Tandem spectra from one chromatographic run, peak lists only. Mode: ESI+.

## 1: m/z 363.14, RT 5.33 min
mass|Int.
145.101|127
171.117|129
183.117|148
225.128|200
229.122|136
239.107|134
243.139|162
253.122|157
255.138|146
257.118|146
271.133|225
281.154|164
285.149|133
299.128|362
299.164|287
317.139|315
317.175|172
327.122|166
327.160|202
345.134|336
345.172|307
363.143|999

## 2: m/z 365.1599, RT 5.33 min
mass|Int.
157.101|236
159.117|250
171.117|246
173.097|213
199.112|219
213.128|272
227.107|231
227.143|210
241.123|327
245.117|231
255.138|436
257.154|235
259.133|330
273.149|364
283.133|461
287.128|280
301.143|787
319.154|547
329.138|561
347.150|781
347.189|206
365.160|999

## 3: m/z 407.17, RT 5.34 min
mass|Int.
145.102|168
171.117|171
209.133|168
227.108|201
241.123|189
255.138|198
269.152|186
279.138|186
283.133|282
297.148|216
301.144|235
315.122|180
315.159|312
325.144|414
329.139|210
343.118|165
343.155|513
353.139|207
361.165|342
371.150|382
389.160|650
407.170|999

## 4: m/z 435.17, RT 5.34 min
mass|Int.
119.086|112
213.092|108
241.122|120
265.122|112
269.117|111
279.138|107
283.133|112
301.144|107
311.127|106
325.144|155
343.155|135
353.139|160
353.172|132
371.148|185
371.192|111
381.172|106
389.160|180
399.137|165
399.191|127
417.148|269
417.197|140
435.164|999

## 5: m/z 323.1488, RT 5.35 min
mass|Int.
145.102|306
157.102|329
159.117|344
171.117|355
173.096|280
175.112|289
185.133|299
189.128|330
199.111|301
203.107|322
213.127|368
217.123|470
231.138|591
241.122|352
245.117|410
259.133|798
277.144|588
287.128|592
287.164|278
305.138|984
305.174|272
323.150|999

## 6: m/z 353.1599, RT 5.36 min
mass|Int.
157.101|227
159.117|248
187.112|239
201.091|251
201.128|296
215.107|298
229.123|491
243.102|222
243.138|517
245.154|262
247.133|341
261.148|253
271.133|523
275.128|266
289.108|233
289.144|999
299.128|259
307.154|454
317.139|600
335.112|223
335.150|796
353.161|569

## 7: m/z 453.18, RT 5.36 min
mass|Int.
121.065|315
135.081|323
173.096|337
218.958|489
225.128|371
237.128|324
283.132|371
297.148|346
301.143|440
311.127|436
325.144|375
329.139|386
339.123|318
343.155|578
353.138|360
371.147|667
371.193|348
389.158|642
417.148|540
435.160|767
447.346|514
453.178|999

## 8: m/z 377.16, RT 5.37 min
mass|Int.
145.101|112
157.102|126
171.117|121
183.117|129
215.107|110
225.128|159
229.122|117
239.143|114
243.139|163
253.123|164
267.138|201
271.133|162
285.149|205
295.132|183
313.143|366
313.180|104
331.154|206
341.139|232
359.111|122
359.150|389
359.188|108
377.160|999

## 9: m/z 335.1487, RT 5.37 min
mass|Int.
145.101|170
171.117|173
173.097|170
187.112|184
197.133|209
201.128|231
215.107|178
225.127|251
227.143|192
229.122|349
243.138|349
253.122|187
257.117|190
271.133|448
271.169|181
275.128|177
289.144|487
299.128|256
299.164|178
317.139|602
317.176|242
335.149|999

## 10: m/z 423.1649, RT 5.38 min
mass|Int.
107.086|216
173.096|248
215.107|255
255.138|219
257.118|221
267.138|266
271.133|260
295.132|263
299.128|282
313.143|389
331.154|249
341.139|450
341.176|296
359.150|575
359.188|211
369.131|250
377.160|298
387.140|442
387.189|280
405.151|542
405.197|230
423.162|999

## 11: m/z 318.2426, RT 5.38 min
mass|Int.
81.070|17
95.086|25
107.086|19
119.086|16
121.101|18
150.092|18
159.117|19
161.133|33
173.133|40
201.164|29
219.138|20
221.154|56
229.195|62
255.123|19
258.185|17
271.206|16
272.131|22
289.216|132
300.124|32
300.163|23
301.216|21
318.243|999

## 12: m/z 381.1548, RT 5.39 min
mass|Int.
157.101|260
171.117|285
173.096|310
215.107|367
229.122|366
243.138|409
253.122|305
257.117|309
271.133|547
275.128|291
289.144|404
299.128|550
299.164|372
303.123|285
317.139|856
317.175|414
335.149|520
345.134|572
345.170|390
363.145|845
363.183|325
381.152|999

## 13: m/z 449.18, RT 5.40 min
mass|Int.
107.086|381
119.086|394
145.101|439
157.101|411
201.092|402
225.128|366
251.144|353
279.137|370
293.152|363
321.149|471
323.163|405
329.139|370
339.160|563
357.171|479
367.155|597
385.165|792
395.149|390
403.178|427
413.158|848
431.128|416
431.174|999
447.349|501

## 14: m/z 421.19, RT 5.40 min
mass|Int.
241.122|283
267.138|229
269.154|233
283.132|216
297.148|265
311.132|255
311.161|277
315.159|213
329.144|233
329.169|218
339.123|249
339.160|469
357.133|297
357.171|424
359.147|226
367.155|237
375.139|239
375.185|261
385.166|509
403.137|409
403.182|642
421.190|999

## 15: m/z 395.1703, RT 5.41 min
mass|Int.
197.133|254
199.112|287
225.128|264
243.139|404
257.118|271
267.138|314
269.155|259
271.133|427
285.148|570
287.164|255
289.143|319
295.132|310
303.123|260
303.159|369
313.143|647
317.139|328
331.154|842
349.126|255
349.166|377
359.149|652
377.160|834
395.170|999

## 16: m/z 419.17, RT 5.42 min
mass|Int.
157.102|83
187.112|72
267.138|112
281.153|71
283.132|69
295.132|106
309.148|165
313.143|83
327.160|139
337.143|106
341.139|100
355.155|200
355.192|87
357.170|72
359.151|74
373.165|146
383.145|157
383.194|89
401.119|96
401.159|198
401.200|80
419.170|999

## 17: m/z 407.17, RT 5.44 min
mass|Int.
109.065|151
145.101|138
157.101|137
209.133|143
211.113|149
225.127|159
227.108|165
241.123|167
255.138|234
269.154|151
279.138|136
283.133|182
297.148|243
301.143|203
315.159|200
325.143|295
329.139|192
343.155|453
361.166|257
371.150|264
389.160|458
407.170|999

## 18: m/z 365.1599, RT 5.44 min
mass|Int.
157.102|230
171.117|228
173.097|221
185.133|216
199.112|222
213.128|274
227.107|229
241.123|227
255.138|424
259.133|296
273.149|336
283.133|419
287.128|209
301.143|762
301.179|215
305.138|217
311.127|218
319.155|460
329.139|519
329.175|220
347.150|754
365.160|999

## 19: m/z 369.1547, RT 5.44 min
mass|Int.
161.096|422
163.075|342
173.096|364
203.107|395
217.123|497
227.108|367
231.102|375
241.123|509
243.139|371
245.117|532
259.133|788
277.144|358
287.128|978
287.164|432
291.123|466
305.138|999
315.122|444
315.159|365
323.148|552
333.133|920
333.170|398
351.143|929

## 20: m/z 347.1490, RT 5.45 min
mass|Int.
145.101|120
157.101|132
159.118|122
171.117|150
185.096|113
195.117|109
199.112|116
213.128|126
227.107|116
227.144|146
237.129|123
241.122|169
255.138|342
283.133|255
283.169|120
301.144|343
301.180|110
311.128|129
311.159|132
329.139|351
329.177|178
347.150|999

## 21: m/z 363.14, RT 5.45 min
mass|Int.
157.101|132
173.096|131
211.112|140
213.127|133
225.128|150
229.123|172
239.107|138
243.138|180
253.123|141
257.119|146
257.153|182
271.133|248
281.122|137
299.128|275
299.164|258
317.139|311
317.176|163
327.123|158
327.160|246
345.134|377
345.172|331
363.143|999

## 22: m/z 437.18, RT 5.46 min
mass|Int.
157.102|342
161.096|336
171.117|345
173.096|405
225.128|385
253.122|321
267.138|372
285.149|348
299.127|324
309.149|441
313.143|589
327.159|641
337.143|347
341.139|399
345.170|404
355.154|691
359.149|492
373.166|805
383.145|379
391.179|382
401.159|721
419.173|999

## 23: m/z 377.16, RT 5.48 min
mass|Int.
107.086|133
115.039|152
135.117|138
171.117|140
211.148|137
225.128|149
229.122|136
239.143|126
243.138|152
253.123|171
267.138|204
271.133|173
285.148|296
295.133|160
299.128|143
313.143|401
313.180|133
331.155|324
341.139|251
341.176|143
359.150|542
377.160|999

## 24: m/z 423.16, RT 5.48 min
mass|Int.
107.086|248
119.086|226
227.108|222
255.137|238
281.154|255
285.149|232
295.133|270
299.128|279
313.143|316
323.165|218
331.154|298
341.139|354
341.176|380
345.134|230
359.149|592
369.132|223
377.158|303
387.138|363
387.188|330
405.149|527
405.196|252
423.164|999

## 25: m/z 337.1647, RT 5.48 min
mass|Int.
145.101|356
157.101|488
159.117|370
161.096|352
171.117|349
185.133|457
187.112|361
199.112|346
213.127|347
217.122|383
231.138|443
245.117|435
245.154|443
255.138|383
273.113|474
273.149|850
291.123|412
291.159|537
301.143|680
319.117|443
319.155|999
337.165|965

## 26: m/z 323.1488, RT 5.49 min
mass|Int.
133.102|284
145.101|295
159.117|319
171.117|410
175.112|276
187.112|270
189.091|301
199.112|281
203.107|356
213.128|403
217.123|555
231.102|270
231.138|521
241.123|386
245.117|344
259.133|820
277.144|545
287.128|544
287.164|312
305.139|946
305.175|303
323.149|999

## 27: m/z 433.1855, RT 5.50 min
mass|Int.
95.049|182
107.086|196
109.065|208
119.086|230
173.096|186
253.123|199
281.116|175
281.153|184
313.143|178
323.164|200
327.159|216
341.138|196
351.160|233
369.133|211
369.171|405
387.143|184
387.186|248
397.168|207
415.137|318
415.176|411
415.229|299
433.191|999

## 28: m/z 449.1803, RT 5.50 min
mass|Int.
107.086|470
157.102|431
169.101|412
201.092|392
225.128|394
279.138|449
281.153|408
293.154|400
297.147|404
315.123|400
321.148|396
339.160|597
343.154|420
357.170|452
367.153|654
371.150|392
385.165|999
403.177|544
413.154|848
413.202|392
431.173|966
447.350|593

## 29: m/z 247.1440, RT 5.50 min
mass|Int.
105.070|37
131.086|57
145.101|29
157.101|46
159.080|29
159.117|146
160.076|41
161.084|55
173.083|32
173.097|29
173.133|30
174.091|78
174.128|61
176.107|721
187.112|117
188.107|55
201.124|39
202.123|999
204.139|53
229.133|71
230.118|470
247.144|627

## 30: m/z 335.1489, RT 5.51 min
mass|Int.
145.101|162
157.102|210
159.117|186
171.117|186
187.112|178
197.132|162
211.112|180
215.107|251
225.128|187
227.143|173
229.123|295
243.138|345
253.123|167
257.117|187
271.133|447
271.169|199
289.144|447
299.128|232
299.164|173
317.139|577
317.175|220
335.149|999

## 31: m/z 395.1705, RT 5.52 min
mass|Int.
119.086|288
215.107|344
225.128|294
243.138|462
253.124|294
257.117|312
257.154|325
267.138|369
269.154|284
271.133|522
285.148|638
289.144|294
295.133|322
303.159|347
313.143|802
317.139|357
331.154|852
341.139|417
349.166|425
359.150|776
377.160|999
395.171|872

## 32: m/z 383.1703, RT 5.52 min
mass|Int.
161.097|357
173.096|333
187.112|371
189.091|355
213.128|349
217.122|445
231.102|361
231.138|387
241.123|370
245.116|330
255.138|429
259.133|470
273.149|690
283.133|328
287.128|386
301.143|854
305.138|388
319.118|428
319.155|999
329.139|616
347.149|851
365.159|787

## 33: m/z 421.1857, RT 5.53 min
mass|Int.
157.102|158
211.112|160
227.108|150
241.123|167
269.152|174
293.154|155
297.149|178
311.128|187
311.164|223
315.158|153
329.175|159
339.160|226
343.152|149
357.133|196
357.170|393
367.157|155
375.139|177
375.183|248
385.167|278
403.138|287
403.183|378
421.189|999

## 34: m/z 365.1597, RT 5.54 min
mass|Int.
157.101|252
171.117|329
173.096|222
185.133|229
199.112|220
203.107|220
213.128|272
227.143|220
241.123|287
245.117|232
255.138|339
257.154|233
259.133|327
273.149|387
283.133|398
287.128|257
301.143|678
319.155|477
329.139|511
347.150|663
347.187|231
365.160|999

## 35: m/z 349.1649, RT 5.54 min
mass|Int.
145.101|233
157.101|228
159.117|225
171.117|290
197.133|263
215.107|226
225.127|232
229.123|292
239.143|260
243.138|336
257.117|342
257.153|347
267.138|349
271.133|253
285.113|345
285.148|667
303.122|339
303.159|616
313.143|456
331.118|364
331.155|897
349.166|999

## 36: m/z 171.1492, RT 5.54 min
mass|Int.
83.086|119
89.071|730
171.149|999

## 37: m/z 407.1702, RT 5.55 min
mass|Int.
173.096|440
215.107|422
241.123|432
253.124|434
267.138|426
271.133|505
285.148|583
299.128|511
299.164|613
313.143|421
317.138|422
327.122|423
327.159|999
331.154|496
345.133|779
345.171|887
355.155|471
363.142|611
373.127|470
373.166|826
391.131|841
391.181|905

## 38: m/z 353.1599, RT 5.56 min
mass|Int.
119.086|296
157.102|302
159.117|280
161.097|265
171.117|276
173.096|326
187.112|334
201.128|356
215.106|282
225.129|259
229.123|514
243.138|586
245.153|279
247.133|323
261.148|303
271.133|602
275.128|340
289.144|999
307.154|649
317.139|758
335.149|962
353.160|557

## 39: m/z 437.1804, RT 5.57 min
mass|Int.
107.086|374
189.092|396
225.128|396
227.107|398
239.108|383
267.139|500
281.118|438
281.153|370
285.149|468
295.133|417
313.144|621
327.159|667
331.155|392
337.143|423
341.139|408
355.154|923
373.166|999
383.147|468
391.179|388
401.157|659
419.169|789
419.213|383

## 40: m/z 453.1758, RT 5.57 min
mass|Int.
95.049|223
123.081|250
127.039|297
151.076|214
157.102|207
229.123|229
283.133|252
297.149|245
325.144|228
329.139|205
343.155|343
361.166|214
371.146|372
371.192|249
389.157|354
389.206|269
407.171|209
417.148|390
435.157|263
435.208|212
447.346|411
453.175|999

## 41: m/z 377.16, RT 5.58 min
mass|Int.
183.117|129
185.096|113
197.133|121
215.107|110
225.128|154
229.123|124
239.144|131
243.138|127
267.138|170
269.154|130
271.133|164
285.149|217
295.133|184
299.128|113
313.143|378
313.180|112
331.155|279
341.139|219
341.176|109
359.150|420
359.188|133
377.160|999

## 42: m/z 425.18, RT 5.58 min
mass|Int.
147.080|413
159.117|412
173.097|415
177.092|455
191.107|427
203.106|466
215.108|450
241.122|471
257.118|461
287.128|455
297.148|488
301.143|543
315.159|735
325.143|622
329.139|435
343.155|999
347.151|502
361.166|881
371.147|601
379.177|509
389.161|877
407.173|790

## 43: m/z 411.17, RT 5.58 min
mass|Int.
147.081|367
157.102|380
173.096|380
175.076|370
199.112|400
229.123|418
241.123|447
259.133|381
283.133|546
287.128|509
301.143|593
315.123|387
329.139|970
333.133|430
347.150|999
357.132|412
357.172|432
365.162|522
375.141|708
375.186|460
393.153|765
411.164|766

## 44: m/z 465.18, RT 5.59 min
mass|Int.
83.049|597
107.086|544
109.065|661
123.081|584
135.081|506
151.076|654
173.096|568
189.091|588
225.127|563
281.117|510
309.148|541
323.127|571
323.165|529
337.143|504
355.155|744
383.144|739
383.186|537
401.157|994
419.172|549
429.202|676
447.158|999
447.347|971

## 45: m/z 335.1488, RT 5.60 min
mass|Int.
157.101|162
159.117|166
171.117|162
183.117|162
187.112|165
197.132|151
201.128|138
211.112|159
225.128|238
227.143|145
229.122|223
243.138|378
253.122|203
257.116|164
271.133|511
271.168|150
289.143|483
299.128|243
299.163|150
317.139|554
317.175|189
335.148|999

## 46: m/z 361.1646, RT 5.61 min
mass|Int.
145.101|111
157.101|114
169.101|112
171.117|140
173.096|102
197.132|115
213.128|106
227.107|108
241.123|143
255.138|183
269.118|126
269.154|184
279.138|102
283.133|147
297.148|347
301.145|119
315.123|171
315.159|325
325.144|209
343.118|156
343.155|438
361.165|999

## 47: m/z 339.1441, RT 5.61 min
mass|Int.
119.086|393
145.101|328
159.117|357
175.112|390
187.112|397
201.127|372
205.123|383
215.107|483
229.123|635
231.137|422
233.117|424
247.133|458
257.117|461
257.153|436
275.128|999
275.164|429
293.138|605
303.123|633
303.159|591
321.133|911
321.170|458
339.143|841

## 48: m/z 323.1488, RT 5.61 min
mass|Int.
145.101|292
157.101|318
159.117|277
171.117|345
173.096|245
173.133|243
185.133|244
199.112|272
203.106|307
213.128|319
217.123|506
231.138|482
241.123|326
245.117|289
259.133|694
259.168|282
277.144|489
287.128|419
287.163|258
305.138|821
305.175|401
323.149|999

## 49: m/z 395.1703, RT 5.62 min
mass|Int.
151.075|438
157.102|318
171.117|348
215.107|289
229.122|324
243.138|417
245.117|290
257.153|293
267.139|387
271.133|460
285.149|573
289.144|341
299.128|313
303.159|321
313.143|708
317.139|379
331.155|999
341.139|306
349.166|450
359.149|801
377.161|948
395.169|976

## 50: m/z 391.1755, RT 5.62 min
mass|Int.
149.024|600
157.101|142
171.117|135
225.127|139
239.144|176
253.122|155
267.138|182
281.154|203
285.149|159
299.128|195
299.164|208
309.148|201
313.144|149
327.122|162
327.159|337
337.143|137
345.137|216
345.169|261
355.155|252
373.127|309
373.166|482
391.176|999

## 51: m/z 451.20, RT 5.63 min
mass|Int.
107.086|509
119.086|511
131.086|472
173.096|451
267.138|509
281.153|495
299.127|451
309.149|477
323.164|483
327.159|722
341.176|567
369.171|999
373.165|452
387.136|582
387.185|904
397.164|641
405.154|489
405.192|465
415.176|632
433.146|580
433.196|705
447.348|595

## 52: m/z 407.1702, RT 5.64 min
mass|Int.
157.101|146
171.117|123
187.112|128
209.133|153
229.122|126
241.123|128
255.139|197
269.154|164
279.138|139
283.133|212
297.148|239
301.143|155
315.159|230
325.143|315
325.181|137
343.155|457
353.137|140
361.164|249
371.150|308
371.191|126
389.159|455
407.170|999

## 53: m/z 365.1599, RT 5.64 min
mass|Int.
157.101|215
159.117|219
171.117|249
173.097|249
213.128|303
231.138|195
241.123|291
245.117|200
255.138|450
257.153|258
259.133|280
273.149|368
283.133|464
283.169|197
287.128|265
301.143|823
311.127|208
319.155|568
329.138|476
329.176|297
347.150|806
365.160|999

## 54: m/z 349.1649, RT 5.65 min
mass|Int.
157.101|231
159.117|232
171.117|256
187.112|241
197.133|234
215.107|229
239.143|252
243.138|353
257.116|231
257.154|417
267.138|277
271.134|243
285.113|307
285.149|634
289.144|209
303.123|251
303.159|593
313.144|408
331.118|289
331.154|852
331.191|214
349.166|999

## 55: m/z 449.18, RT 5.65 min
mass|Int.
83.049|118
93.070|130
107.086|131
145.101|122
157.102|154
159.081|146
255.138|122
283.133|131
297.149|139
325.144|182
339.160|198
367.154|211
367.193|134
371.151|120
385.164|291
395.148|136
403.177|180
413.154|228
413.202|117
431.168|324
447.348|233
449.186|999

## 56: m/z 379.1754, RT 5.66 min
mass|Int.
171.117|230
187.112|215
199.112|213
215.107|213
229.123|234
241.123|309
255.138|276
269.118|245
269.154|411
273.149|273
287.128|237
287.164|305
297.148|370
301.143|260
315.123|379
315.159|627
333.134|252
333.170|361
343.155|481
361.127|330
361.166|688
379.176|999

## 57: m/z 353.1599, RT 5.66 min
mass|Int.
157.101|245
159.117|367
171.117|253
173.096|260
175.112|252
187.112|279
201.128|325
205.123|254
215.107|297
229.123|613
243.138|536
247.132|378
257.118|307
261.148|340
271.133|594
275.128|284
289.143|918
299.128|259
307.154|503
317.139|999
335.149|896
353.160|734

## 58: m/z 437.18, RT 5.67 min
mass|Int.
107.086|177
119.085|206
161.096|187
173.096|180
185.097|180
253.121|178
267.138|217
285.149|213
309.149|239
313.143|191
327.159|292
331.154|201
345.171|209
355.155|350
355.192|194
359.150|176
373.165|340
383.149|175
391.180|183
401.158|357
419.170|509
437.186|999

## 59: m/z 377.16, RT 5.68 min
mass|Int.
157.101|102
197.133|99
211.112|93
215.107|111
225.128|126
229.123|112
239.143|101
253.123|120
267.139|135
271.133|143
285.148|175
295.132|109
299.128|100
313.143|314
313.179|101
317.139|113
331.155|260
341.139|184
341.176|144
359.150|360
359.188|109
377.159|999

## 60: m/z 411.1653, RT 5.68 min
mass|Int.
157.102|486
187.112|529
231.102|568
241.123|651
245.116|535
255.139|529
259.133|646
269.117|490
283.132|650
287.128|785
301.144|824
315.123|502
319.154|483
329.138|857
329.175|794
347.150|990
357.133|561
365.161|565
375.140|863
375.186|630
393.151|882
411.162|999

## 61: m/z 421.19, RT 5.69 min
mass|Int.
109.065|160
135.081|187
157.101|158
173.096|157
241.121|160
255.139|177
269.154|174
297.149|171
311.164|259
315.159|154
321.149|153
329.172|153
339.160|330
343.154|157
357.131|203
357.170|365
375.140|178
375.183|228
385.166|265
403.137|319
403.181|394
421.189|999

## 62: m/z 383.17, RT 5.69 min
mass|Int.
123.080|353
157.102|341
159.117|374
171.117|346
191.107|350
213.128|394
217.123|342
231.137|480
241.123|443
245.117|340
259.133|489
273.148|629
283.133|357
287.128|356
291.159|339
301.143|999
305.138|370
319.154|919
329.139|414
337.165|345
347.149|861
365.161|850

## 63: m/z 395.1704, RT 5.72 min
mass|Int.
171.117|265
173.096|255
215.108|258
225.128|337
229.122|352
243.138|322
257.118|274
257.155|324
267.138|311
271.133|486
285.149|566
289.144|306
299.128|261
303.159|393
313.143|717
317.139|390
331.154|800
341.139|280
349.166|471
359.150|717
377.160|873
395.169|999

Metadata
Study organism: Pseudonitzschia
Acquired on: Q-Exactive
Title: Pseudonitzschia Metabolomes
Keywords: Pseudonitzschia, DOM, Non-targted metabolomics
